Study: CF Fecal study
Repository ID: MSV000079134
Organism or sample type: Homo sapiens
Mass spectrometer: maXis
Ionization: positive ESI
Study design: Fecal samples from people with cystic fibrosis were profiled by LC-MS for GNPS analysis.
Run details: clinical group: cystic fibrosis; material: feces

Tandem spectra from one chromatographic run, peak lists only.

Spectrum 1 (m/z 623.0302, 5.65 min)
MZ | rel_int
437.3378 | 1000
438.3433 | 803
455.3517 | 640
456.3527 | 761
473.3589 | 714
474.3602 | 811
477.9858 | 552
540.0051 | 697
558.0167 | 618
623.0261 | 845

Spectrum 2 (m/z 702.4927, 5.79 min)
MZ | rel_int
226.2532 | 58
252.2684 | 106
270.2801 | 362
288.2897 | 1000
289.2939 | 251
415.2103 | 107
437.1840 | 93
699.3604 | 80
700.3568 | 93
702.4927 | 119

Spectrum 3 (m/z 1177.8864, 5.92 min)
MZ | rel_int
339.2657 | 72
357.2787 | 1000
358.2816 | 286
375.2879 | 81
376.2911 | 47
785.5922 | 277
786.5945 | 160
787.5986 | 45

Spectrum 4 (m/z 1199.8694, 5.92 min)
MZ | rel_int
288.2844 | 65
413.2652 | 74
415.2812 | 1000
416.2841 | 184
417.2872 | 135
433.2919 | 121
434.2990 | 79
807.5746 | 317
808.5841 | 215
809.5772 | 82

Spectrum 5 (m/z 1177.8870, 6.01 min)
MZ | rel_int
339.2692 | 88
357.2815 | 1000
358.2833 | 370
359.2853 | 51
375.2901 | 119
785.5956 | 643
786.5974 | 355
787.5991 | 83

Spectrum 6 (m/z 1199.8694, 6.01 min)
MZ | rel_int
415.2834 | 1000
416.2860 | 254
417.2881 | 42
433.2935 | 101
807.5756 | 413
808.5797 | 213
809.5809 | 57

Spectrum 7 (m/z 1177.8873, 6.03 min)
MZ | rel_int
339.2685 | 64
357.2802 | 1000
358.2829 | 205
359.2856 | 40
375.2895 | 81
785.5938 | 400
786.5956 | 218
787.5977 | 49

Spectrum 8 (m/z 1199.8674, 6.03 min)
MZ | rel_int
415.2834 | 1000
416.2859 | 261
417.2876 | 52
433.2931 | 98
807.5754 | 373
808.5791 | 219
809.5809 | 64

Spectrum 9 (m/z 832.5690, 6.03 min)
MZ | rel_int
299.2581 | 413
300.2598 | 133
357.2773 | 78
383.3307 | 67
422.2637 | 58
440.2768 | 1000
441.2795 | 168

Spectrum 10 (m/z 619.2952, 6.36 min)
MZ | rel_int
155.0108 | 374
163.1129 | 304
393.9720 | 1000
395.0500 | 312
413.9725 | 979
415.9717 | 384
477.9902 | 467
540.0076 | 965
565.2386 | 273
619.2945 | 685

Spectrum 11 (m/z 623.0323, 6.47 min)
MZ | rel_int
291.9345 | 225
324.2864 | 1000
331.9586 | 359
393.9651 | 474
413.9751 | 263
475.9924 | 548
540.0062 | 548
558.0164 | 349
605.2859 | 215
623.0306 | 918

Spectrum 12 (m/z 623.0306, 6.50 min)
MZ | rel_int
155.0099 | 269
274.9332 | 358
324.2838 | 393
331.9558 | 233
393.9738 | 287
413.9689 | 255
477.9906 | 235
540.0060 | 605
558.0192 | 267
623.0306 | 1000

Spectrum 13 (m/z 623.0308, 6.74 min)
MZ | rel_int
191.9540 | 269
331.9551 | 248
339.2877 | 230
413.9725 | 283
455.9893 | 314
477.9853 | 472
540.0043 | 610
558.0182 | 445
621.3011 | 464
623.0314 | 1000

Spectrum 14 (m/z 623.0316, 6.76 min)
MZ | rel_int
329.9574 | 444
351.9589 | 346
393.9729 | 434
413.9756 | 404
415.9697 | 346
477.9903 | 444
540.0042 | 962
558.0115 | 328
621.2944 | 343
623.0276 | 1000

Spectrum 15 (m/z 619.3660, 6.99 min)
MZ | rel_int
269.9359 | 416
290.9252 | 634
353.9566 | 424
393.9673 | 881
455.9901 | 477
457.9836 | 695
475.9913 | 790
477.9847 | 527
540.0058 | 1000
619.3611 | 766

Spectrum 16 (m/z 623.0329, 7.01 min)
MZ | rel_int
168.0042 | 241
289.9402 | 295
393.9637 | 301
415.9713 | 210
455.9800 | 320
475.9913 | 563
477.9988 | 431
540.0054 | 1000
558.0068 | 315
623.0341 | 831

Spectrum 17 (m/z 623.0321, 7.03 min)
MZ | rel_int
247.9394 | 317
254.9739 | 261
290.9268 | 332
331.9525 | 443
393.9679 | 757
475.9931 | 338
477.9911 | 678
540.0094 | 715
558.0214 | 441
623.0319 | 1000

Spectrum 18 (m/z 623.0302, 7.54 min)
MZ | rel_int
309.9499 | 556
329.9560 | 645
393.9660 | 496
413.9752 | 407
415.9702 | 608
475.9865 | 522
477.9892 | 724
540.0062 | 899
558.0120 | 653
623.0342 | 1000

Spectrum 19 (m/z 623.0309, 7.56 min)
MZ | rel_int
247.9344 | 432
269.9339 | 432
351.9604 | 639
353.9597 | 429
393.9683 | 561
455.9887 | 661
475.9930 | 482
477.9892 | 539
540.0090 | 725
623.0320 | 1000

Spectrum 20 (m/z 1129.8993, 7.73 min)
MZ | rel_int
163.1479 | 42
195.1381 | 47
323.2723 | 44
341.2839 | 154
359.2951 | 1000
360.2985 | 263
735.5906 | 88
753.6031 | 469
754.6050 | 182
755.6084 | 43

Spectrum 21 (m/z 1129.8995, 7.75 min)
MZ | rel_int
169.1236 | 61
195.1367 | 65
249.1870 | 61
323.2743 | 74
341.2823 | 177
359.2940 | 1000
360.2971 | 262
735.5866 | 109
753.6017 | 328
754.6049 | 130

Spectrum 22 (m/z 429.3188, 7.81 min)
MZ | rel_int
115.0359 | 99
149.0188 | 43
151.0771 | 109
368.3021 | 54
426.3554 | 162
427.3600 | 249
429.3183 | 1000

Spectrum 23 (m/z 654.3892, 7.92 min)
MZ | rel_int
389.1748 | 87
595.3826 | 211
596.3779 | 164
654.3890 | 1000

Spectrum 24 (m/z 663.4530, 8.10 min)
MZ | rel_int
245.2259 | 112
343.1617 | 170
345.1751 | 996
346.1783 | 177
347.1740 | 498
348.1772 | 123
363.1869 | 430
364.1920 | 110
365.1846 | 127
663.4523 | 1000

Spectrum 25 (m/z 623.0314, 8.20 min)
MZ | rel_int
351.9601 | 270
393.9696 | 390
413.9783 | 304
455.9895 | 601
457.9878 | 257
475.9909 | 284
477.9937 | 417
540.0070 | 576
558.0181 | 306
623.0296 | 1000

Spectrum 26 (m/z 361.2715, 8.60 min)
MZ | rel_int
119.0874 | 56
361.2711 | 1000

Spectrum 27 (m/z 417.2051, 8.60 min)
MZ | rel_int
297.1640 | 938
298.1679 | 217
299.1626 | 503
325.1568 | 196
343.1689 | 432
344.1721 | 103
345.1661 | 189
399.1973 | 91
401.1940 | 81
417.2065 | 1000

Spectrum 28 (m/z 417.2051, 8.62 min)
MZ | rel_int
297.1633 | 783
298.1685 | 123
299.1619 | 244
325.1621 | 193
327.1556 | 81
343.1687 | 341
344.1731 | 84
345.1696 | 201
399.1958 | 150
417.2061 | 1000

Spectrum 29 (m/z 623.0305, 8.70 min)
MZ | rel_int
289.9364 | 511
331.9582 | 244
393.9713 | 254
413.9784 | 284
415.9751 | 316
455.9882 | 301
475.9932 | 464
540.0067 | 588
558.0141 | 329
623.0330 | 1000

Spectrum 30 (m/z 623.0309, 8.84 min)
MZ | rel_int
291.9388 | 253
393.9694 | 517
413.9744 | 457
415.9765 | 251
475.9913 | 347
477.9875 | 467
540.0077 | 360
558.0095 | 363
621.4100 | 282
623.0350 | 1000

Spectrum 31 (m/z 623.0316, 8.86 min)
MZ | rel_int
287.9452 | 431
341.1465 | 460
343.1444 | 522
345.1406 | 471
413.9755 | 435
415.9694 | 482
455.9918 | 572
477.9869 | 765
540.0060 | 932
623.0274 | 1000

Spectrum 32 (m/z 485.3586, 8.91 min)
MZ | rel_int
140.0748 | 50
165.0901 | 61
168.0369 | 81
174.0368 | 86
266.1998 | 51
483.5309 | 49
485.3607 | 1000

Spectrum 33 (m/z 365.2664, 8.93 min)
MZ | rel_int
279.1030 | 91
283.1354 | 71
303.1444 | 90
319.1569 | 299
320.1623 | 87
342.1664 | 67
347.3061 | 70
348.3031 | 86
363.1334 | 159
365.2655 | 1000

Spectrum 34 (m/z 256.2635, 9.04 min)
MZ | rel_int
255.2152 | 55
256.2637 | 1000

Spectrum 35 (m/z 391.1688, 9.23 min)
MZ | rel_int
131.0821 | 64
143.0843 | 60
157.0086 | 76
166.0860 | 60
168.9996 | 65
171.0234 | 90
172.0276 | 59
175.9882 | 60
191.0302 | 57
391.1693 | 1000

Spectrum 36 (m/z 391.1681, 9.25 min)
MZ | rel_int
105.0679 | 51
120.0812 | 66
149.0240 | 92
158.9860 | 78
166.0880 | 76
169.0081 | 49
185.0038 | 80
195.1205 | 54
215.0118 | 84
391.1694 | 1000

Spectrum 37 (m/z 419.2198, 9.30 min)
MZ | rel_int
299.1791 | 1000
300.1835 | 153
301.1790 | 317
309.0732 | 130
327.1766 | 165
345.1847 | 486
346.1862 | 109
347.1855 | 220
401.2080 | 130
419.2208 | 934

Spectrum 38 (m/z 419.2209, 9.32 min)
MZ | rel_int
299.1795 | 828
300.1844 | 275
301.1782 | 320
309.0753 | 574
327.1751 | 233
345.1840 | 403
347.1820 | 204
365.1370 | 275
401.2098 | 151
419.2226 | 1000

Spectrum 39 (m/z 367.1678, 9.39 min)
MZ | rel_int
95.0844 | 89
142.9908 | 107
143.0879 | 106
158.9848 | 109
171.0018 | 107
183.0180 | 130
187.0176 | 137
213.0715 | 114
349.1570 | 157
367.1681 | 1000

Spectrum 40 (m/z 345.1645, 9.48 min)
MZ | rel_int
145.0072 | 89
159.0229 | 99
163.0162 | 71
185.0397 | 100
243.0989 | 71
297.1637 | 424
299.1612 | 112
325.1565 | 106
343.1688 | 1000
345.1664 | 565

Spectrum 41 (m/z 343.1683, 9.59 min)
MZ | rel_int
159.0230 | 44
163.0194 | 44
173.0383 | 42
187.0543 | 66
201.0679 | 46
227.0850 | 73
297.1641 | 199
299.1634 | 87
325.1574 | 97
343.1686 | 1000

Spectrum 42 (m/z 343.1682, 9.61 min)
MZ | rel_int
159.0215 | 89
161.0215 | 52
163.0166 | 55
173.0373 | 66
187.0562 | 51
297.1638 | 258
298.1679 | 49
299.1610 | 62
325.1578 | 97
343.1692 | 1000

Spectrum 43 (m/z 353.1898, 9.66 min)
MZ | rel_int
149.0020 | 166
198.0451 | 228
199.0521 | 186
200.0620 | 104
216.0564 | 110
277.2561 | 96
335.1778 | 235
336.1816 | 123
337.1766 | 279
353.1894 | 1000

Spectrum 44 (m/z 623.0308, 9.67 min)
MZ | rel_int
351.9583 | 335
393.9691 | 661
475.9928 | 484
477.9866 | 409
540.0045 | 1000
558.0134 | 260
623.0338 | 806

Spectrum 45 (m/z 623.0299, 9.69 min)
MZ | rel_int
287.9491 | 209
331.9562 | 202
352.9444 | 190
393.9758 | 190
455.9889 | 244
477.9860 | 355
540.0003 | 473
558.0222 | 277
620.3700 | 176
623.0345 | 1000

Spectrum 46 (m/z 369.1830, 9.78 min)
MZ | rel_int
159.0263 | 65
213.0712 | 101
271.1307 | 86
323.1791 | 163
324.1817 | 92
325.1819 | 92
326.1826 | 67
351.1694 | 104
353.1753 | 70
369.1856 | 1000

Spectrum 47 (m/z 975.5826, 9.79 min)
MZ | rel_int
335.2535 | 208
336.2601 | 64
339.2858 | 272
340.2906 | 83
637.3065 | 91
638.3091 | 44
659.2864 | 1000
660.2905 | 370
661.2903 | 163
975.5917 | 63

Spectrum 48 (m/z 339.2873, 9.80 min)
MZ | rel_int
337.2685 | 121
337.3209 | 82
339.2861 | 1000

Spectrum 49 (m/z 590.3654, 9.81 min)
MZ | rel_int
121.1009 | 312
278.1339 | 284
358.2126 | 304
460.2247 | 199
461.2332 | 213
505.2266 | 349
533.2523 | 977
534.2551 | 443
588.3447 | 270
590.3648 | 1000

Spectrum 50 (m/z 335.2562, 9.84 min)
MZ | rel_int
335.2558 | 1000

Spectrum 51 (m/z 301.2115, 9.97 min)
MZ | rel_int
137.1341 | 70
239.2346 | 73
240.2421 | 135
241.2451 | 85
257.2455 | 218
258.2504 | 1000
259.2538 | 206
276.2596 | 251
277.2667 | 71
301.2106 | 199

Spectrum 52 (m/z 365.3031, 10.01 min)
MZ | rel_int
363.2870 | 1000
365.3029 | 637

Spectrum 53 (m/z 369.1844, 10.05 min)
MZ | rel_int
147.1185 | 39
175.9929 | 53
187.0391 | 40
199.0533 | 56
323.1764 | 118
325.1753 | 59
351.1742 | 128
352.1770 | 51
353.1698 | 45
369.1844 | 1000

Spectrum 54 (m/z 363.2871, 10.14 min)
MZ | rel_int
363.1850 | 24
363.2872 | 1000

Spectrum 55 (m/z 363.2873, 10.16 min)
MZ | rel_int
363.1862 | 42
363.2867 | 1000

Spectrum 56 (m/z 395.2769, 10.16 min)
MZ | rel_int
109.1038 | 50
132.1020 | 109
133.1018 | 43
135.1220 | 69
297.2585 | 63
379.2849 | 74
393.2105 | 81
393.3031 | 75
395.2780 | 1000

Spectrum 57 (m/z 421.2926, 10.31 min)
MZ | rel_int
200.2012 | 40
421.2922 | 1000

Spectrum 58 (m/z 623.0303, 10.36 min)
MZ | rel_int
274.9297 | 297
290.9230 | 254
393.9706 | 332
413.9788 | 229
476.0024 | 516
477.9830 | 404
540.0076 | 424
558.0123 | 369
584.0905 | 264
623.0314 | 1000

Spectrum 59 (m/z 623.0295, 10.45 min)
MZ | rel_int
247.9333 | 492
331.9588 | 482
339.2910 | 815
413.9806 | 405
415.9702 | 477
475.9973 | 497
477.9887 | 1000
540.0038 | 769
558.0114 | 595
623.0335 | 892

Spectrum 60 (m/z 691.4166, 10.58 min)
MZ | rel_int
161.1289 | 91
279.2303 | 332
285.2469 | 84
297.2412 | 146
298.2484 | 78
299.2534 | 78
315.2534 | 172
357.2776 | 210
689.4984 | 100
691.4162 | 1000
